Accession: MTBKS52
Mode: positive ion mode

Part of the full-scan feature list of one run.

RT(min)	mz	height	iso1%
11.35	337.258	5.6e1	-
11.36	538.269	5.9e1	-
11.36	546.322	3.0e1	-
11.36	431.168	1.3e1	-
11.37	482.296	4.1e1	-
11.37	560.341	2.9e1	-
11.37	275.196	2.7e1	-
11.37	115.968	1.8e1	-
11.37	184.983	1.7e1	-
11.37	158.960	5.6e1	-
11.37	558.134	4.0e1	-
11.37	1051.511	2.4e1	-
11.38	984.478	5.5e1	-
11.38	983.453	4.6e1	-
11.38	530.230	1.8e1	-
11.38	370.141	1.5e1	-
11.39	701.325	6.6e1	-
11.39	470.207	5.5e1	-
11.39	336.244	5.5e1	-
11.39	955.505	3.7e1	-
11.39	534.177	2.7e1	-
11.39	1065.336	1.7e1	-
11.39	461.171	1.6e1	-
11.40	1009.424	2.9e1	-
11.40	229.045	2.8e1	-
11.40	999.511	1.4e1	-
11.40	140.998	1.3e1	-
11.41	489.226	6.7e1	-
11.41	470.218	5.1e1	-
11.41	471.121	4.1e1	-
11.41	596.275	2.9e1	-
11.41	532.311	2.8e1	-
11.41	985.480	1.9e1	-
11.41	703.333	1.4e1	-
11.42	412.184	5.8e1	-
11.42	528.221	4.3e1	-
11.42	998.545	3.3e1	-
11.42	1024.490	3.2e1	-
11.42	130.969	1.8e1	-
11.42	507.239	5.6e1	-
11.42	287.620	3.4e1	-
11.42	526.245	2.5e1	-
11.42	1046.473	2.4e1	-
11.42	549.258	1.7e1	-
11.43	529.218	4.9e1	-
11.43	560.139	2.3e1	-
11.43	1048.489	1.8e1	-
11.43	575.195	1.5e1	-
11.44	505.222	6.5e1	-
11.44	460.263	6.5e1	-
11.44	997.546	4.9e1	-
11.44	287.617	3.1e1	-
11.44	540.719	1.7e1	-
11.45	580.254	7.6e1	-
11.45	635.161	6.2e1	34
11.45	561.226	4.5e1	-
11.45	577.193	2.1e1	-
11.45	111.524	2.0e1	-
11.45	461.257	1.9e1	-
11.45	467.107	1.5e1	-
11.46	561.138	3.9e1	-
11.46	601.225	3.8e1	-
11.47	275.191	2.3e1	-
11.47	115.970	1.7e1	-
11.48	1046.487	2.9e1	-
11.48	155.007	1.9e1	-
11.48	460.255	5.6e1	-
11.49	635.170	5.7e1	-
11.49	571.197	3.2e1	-
11.49	431.172	3.0e1	-
11.49	113.972	2.8e1	-
11.49	498.294	2.6e1	-
11.49	512.228	1.7e1	-
11.49	525.723	1.7e1	-
11.49	994.533	1.7e1	-
11.50	568.193	4.8e1	-
11.50	569.197	4.7e1	-
11.50	515.287	3.7e1	-
11.50	553.253	3.6e1	-
11.50	413.194	2.3e1	-
11.50	1079.453	1.7e1	-
11.50	406.160	1.5e1	-
11.50	1082.429	1.4e1	-
11.51	543.257	7.2e1	-
11.51	569.213	4.3e1	-
11.51	515.295	4.2e1	-
11.51	1078.431	2.5e1	76
11.51	263.223	2.1e1	-
11.52	139.991	2.8e1	-
11.52	617.220	2.3e1	-
11.52	1045.423	1.6e1	-
11.52	111.990	1.6e1	-
11.53	243.205	3.3e1	-
11.53	1077.412	2.2e1	-
11.53	392.173	1.8e1	-
11.53	572.209	1.6e1	-
11.53	186.952	1.5e1	-
11.53	1024.517	3.6e1	-
11.53	110.025	1.8e1	-
11.54	511.217	5.6e1	-
11.54	533.319	4.9e1	-
11.54	1024.499	3.9e1	-
11.54	561.344	3.9e1	-
11.54	229.041	3.1e1	-
11.54	534.189	2.4e1	-
11.54	636.158	2.2e1	-
11.54	1076.365	1.9e1	-
11.54	465.169	1.9e1	-
11.55	984.493	3.5e1	-
11.55	115.971	2.5e1	-
11.55	410.183	2.3e1	-
11.56	982.469	7.0e1	50
11.56	334.235	5.8e1	-
11.56	530.222	1.9e1	-
11.56	467.097	1.4e1	-
11.57	470.209	5.3e1	-
11.57	309.201	2.9e1	-
11.57	1073.386	2.2e1	-
11.57	275.193	1.9e1	-
11.58	505.222	7.5e1	-
11.58	507.243	6.0e1	-
11.58	460.261	4.4e1	-
11.58	141.969	3.2e1	-
11.58	560.155	1.6e1	-
11.59	560.341	7.4e1	-
11.59	241.193	2.7e1	-
11.59	311.011	2.2e1	-
11.59	1078.411	1.7e1	-
11.59	580.250	7.1e1	-
11.59	1048.488	1.8e1	-
11.60	471.198	5.7e1	-
11.60	336.248	5.6e1	-
11.61	113.969	3.4e1	-
11.61	130.968	2.0e1	-
11.61	473.135	1.6e1	-
11.62	633.159	3.2e1	-
11.63	412.191	4.9e1	-
11.63	111.522	2.4e1	-
11.63	570.202	1.6e1	-
11.63	112.523	1.5e1	-
11.64	597.260	5.4e1	-
11.64	287.621	2.5e1	-
11.64	572.198	2.2e1	-
11.64	573.185	2.0e1	-
11.64	406.170	1.7e1	-
11.64	241.881	1.6e1	-
11.64	619.225	4.6e1	-
11.64	288.621	2.9e1	-
11.65	601.228	3.3e1	-
11.65	596.273	2.8e1	-
11.65	288.615	2.5e1	-
11.67	128.955	2.7e1	-
11.67	154.989	1.7e1	-
11.67	512.221	1.5e1	-
11.68	633.150	4.4e1	-
11.68	598.255	1.8e1	-
11.68	113.020	1.4e1	-
11.69	635.162	5.1e1	-
11.69	568.194	4.1e1	-
11.69	561.347	2.3e1	-
11.69	182.964	1.8e1	-
11.70	515.299	3.3e1	-
11.70	115.968	2.1e1	-
11.70	262.217	3.1e1	-
11.71	569.198	4.4e1	-
11.71	544.249	3.9e1	-
11.71	263.234	1.4e1	-
11.72	243.206	3.7e1	-
11.72	571.203	3.2e1	-
11.72	286.109	2.5e1	-
11.72	309.194	2.2e1	-
11.72	455.277	2.1e1	-
11.72	543.760	1.8e1	-
11.74	471.210	6.2e1	-
11.74	455.265	1.6e1	-
11.75	454.268	7.2e1	-
11.75	619.244	2.1e1	-
11.76	504.237	1.9e1	-
11.77	597.270	3.6e1	-
11.77	186.959	2.6e1	-
11.78	112.524	1.3e1	-
11.79	472.220	2.6e1	-
11.79	130.971	2.0e1	-
11.79	530.236	1.9e1	-
11.81	336.251	4.6e1	-
11.81	140.995	1.6e1	-
11.81	113.018	1.6e1	-
11.82	128.953	1.7e1	-
11.83	143.964	2.3e1	-
11.83	1102.492	1.4e1	-
11.84	101.077	1.5e1	-
11.86	471.225	6.9e1	-
11.86	184.988	3.0e1	-
11.87	336.251	4.9e1	-
11.88	261.217	2.8e1	-
11.89	561.160	1.5e1	-
11.91	143.962	2.2e1	-
11.91	158.003	2.4e1	-
11.91	560.146	1.9e1	-
11.92	128.958	2.0e1	-
11.93	471.222	6.8e1	-
11.93	677.319	2.0e1	-
11.93	469.120	1.5e1	-
11.96	113.967	3.4e1	-
11.96	261.211	2.5e1	-
11.96	545.359	2.2e1	-
11.97	143.966	3.0e1	-
11.97	184.986	2.8e1	-
11.97	472.232	2.2e1	-
11.97	112.521	2.0e1	-
11.97	560.156	1.6e1	-
11.98	529.220	5.5e1	-
11.98	465.241	1.3e1	-
11.99	128.953	1.6e1	-
12.00	507.247	7.2e1	-
12.00	141.964	4.6e1	-
12.00	140.999	2.1e1	-
12.00	379.287	1.5e1	-
12.01	140.994	1.7e1	-
12.02	433.213	5.4e1	-
12.02	677.328	2.1e1	-
12.02	223.987	1.5e1	-
12.03	143.963	2.7e1	-
12.04	357.251	2.7e1	-
12.05	597.267	7.1e1	-
12.05	436.266	3.7e1	-
12.05	415.204	2.0e1	-
12.05	703.355	1.6e1	-
12.06	112.525	1.7e1	-
12.08	113.970	3.1e1	-
12.08	650.165	1.5e1	-
12.08	620.235	1.4e1	-
12.09	619.244	3.6e1	-
12.09	115.968	2.8e1	-
12.09	140.996	2.1e1	-
12.09	113.019	1.9e1	-
12.09	145.956	1.3e1	-
12.10	436.257	2.8e1	-
12.10	545.359	2.0e1	-
12.10	519.297	1.6e1	-
12.11	379.299	1.6e1	-
12.12	597.256	6.8e1	-
12.13	313.269	2.1e1	-
12.13	297.138	1.8e1	-
12.13	580.258	7.2e1	25
12.15	139.992	4.8e1	-
12.15	619.237	3.2e1	-
12.15	165.989	1.3e1	-
12.16	456.266	2.6e1	-
12.16	545.340	2.2e1	-
12.17	523.332	5.6e1	-
12.17	128.955	1.6e1	-
12.18	523.322	5.1e1	-
12.18	113.968	2.7e1	-
12.19	433.213	6.8e1	-
12.19	337.255	3.3e1	-
12.20	139.989	4.6e1	-
12.20	184.987	3.2e1	-
12.20	476.244	1.4e1	-
12.20	112.523	1.4e1	-
12.21	619.245	3.1e1	-
12.22	433.219	5.6e1	-
12.22	415.207	4.9e1	-
12.23	158.965	4.7e1	-
12.24	295.220	1.5e1	-
12.27	415.202	6.8e1	-
12.27	580.252	4.7e1	-
12.29	140.998	1.9e1	-
12.30	115.969	2.2e1	-
12.31	357.276	1.5e1	-
12.34	335.245	5.0e1	-
12.35	523.328	5.0e1	-
12.35	111.525	3.7e1	-
12.35	261.216	2.9e1	-
12.35	455.199	2.4e1	-
12.35	128.954	1.6e1	-
12.35	489.121	1.4e1	-
12.38	158.960	3.2e1	-
12.39	158.002	2.4e1	-
12.39	140.963	1.4e1	-
12.40	337.256	1.9e1	26
12.40	117.967	1.8e1	-
12.40	357.281	1.5e1	-
12.40	141.005	1.5e1	-
12.41	142.988	1.6e1	-
12.41	703.355	2.1e1	-
12.43	415.198	4.4e1	-
12.44	113.969	3.6e1	-
12.44	263.233	2.0e1	-
12.45	128.957	2.1e1	-
12.46	184.983	4.0e1	-
12.46	165.984	1.8e1	-
12.46	101.077	1.3e1	-
12.46	141.000	2.4e1	-
12.46	157.999	1.7e1	-
12.46	130.012	1.6e1	-
12.47	110.024	2.6e1	-
12.47	142.994	1.5e1	-
12.48	115.969	2.8e1	-
12.52	158.964	3.9e1	-
12.52	433.219	2.3e1	-
12.53	149.025	2.6e1	-
12.54	112.520	2.1e1	-
12.55	113.967	2.4e1	-
12.56	524.334	3.9e1	15
12.57	110.022	3.0e1	-
12.58	301.138	1.7e1	-
12.60	140.995	2.3e1	-
12.60	241.884	1.7e1	-
12.61	544.314	2.0e1	-
12.61	340.344	1.9e1	-
12.62	111.524	4.3e1	-
12.62	149.027	3.0e1	-
12.63	165.987	1.7e1	-
12.64	112.521	3.0e1	-
12.66	113.970	3.3e1	-
12.66	243.874	1.7e1	-
12.66	128.960	1.4e1	-
12.67	158.004	1.8e1	-
12.68	128.953	1.3e1	-
12.69	137.964	1.5e1	-
12.69	455.192	1.4e1	-
12.71	101.076	1.7e1	-
12.72	182.966	3.0e1	-
12.72	223.984	1.9e1	-
12.72	117.967	1.4e1	-
12.73	143.964	4.0e1	-
12.73	335.247	3.3e1	-
12.73	243.878	2.5e1	-
12.74	141.990	3.0e1	-
12.76	489.237	2.9e1	-
12.76	113.968	2.8e1	-
12.77	241.885	1.8e1	-
12.78	115.969	2.5e1	-
12.78	140.996	2.5e1	-
12.78	137.969	1.4e1	-
12.79	110.022	2.6e1	-
12.79	112.524	1.9e1	-
12.79	415.197	1.7e1	-
12.79	141.962	2.5e1	-
12.81	338.268	4.2e1	-
12.81	100.015	1.4e1	-
12.82	139.991	6.3e1	-
12.82	340.340	2.7e1	-
12.83	509.256	5.1e1	-
12.83	154.976	2.5e1	-
12.83	144.983	1.5e1	-
12.84	489.242	2.6e1	-
12.84	165.987	1.9e1	-
12.88	113.020	2.8e1	-
12.88	243.878	2.3e1	-
12.88	223.988	1.7e1	-
12.89	184.985	5.0e1	-
12.89	145.955	1.7e1	-
12.90	531.234	4.4e1	-
12.90	340.347	2.7e1	-
12.90	489.223	2.2e1	-
12.90	509.266	3.8e1	-
12.90	141.000	2.9e1	-
12.90	101.073	1.5e1	-
12.91	812.401	3.3e1	-
12.92	491.246	2.7e1	-
12.92	742.427	1.7e1	-
12.92	473.244	1.6e1	-
12.93	115.971	2.6e1	-
12.93	241.880	2.4e1	-
12.93	588.327	2.3e1	-
12.95	143.963	4.4e1	-
12.95	112.521	2.7e1	-
12.95	101.077	1.3e1	-
12.95	742.438	1.7e1	-
12.96	548.325	1.7e1	-
12.97	589.324	1.8e1	-
12.97	100.018	1.7e1	-
12.97	223.981	1.6e1	-
12.98	896.448	4.8e1	-
12.98	184.988	4.2e1	-
12.98	338.259	3.7e1	-
12.98	140.995	3.3e1	-
12.99	110.022	2.7e1	-
12.99	622.341	2.4e1	-
13.00	115.968	2.5e1	-
13.00	473.232	1.7e1	-
13.00	875.431	1.4e1	-
13.01	139.994	5.9e1	-
13.01	509.259	3.8e1	-
13.01	158.966	3.4e1	-
13.01	532.382	4.3e1	-
13.01	588.320	3.2e1	-
13.02	491.244	2.5e1	-
13.03	154.975	2.2e1	-
13.03	580.293	1.6e1	-
13.04	659.319	4.6e1	-
13.05	545.353	5.7e1	-
13.05	143.961	3.7e1	-
13.05	182.968	3.6e1	-
13.05	693.399	2.6e1	-
13.05	241.884	2.1e1	-
13.06	890.485	5.9e1	-
13.06	747.370	3.7e1	-
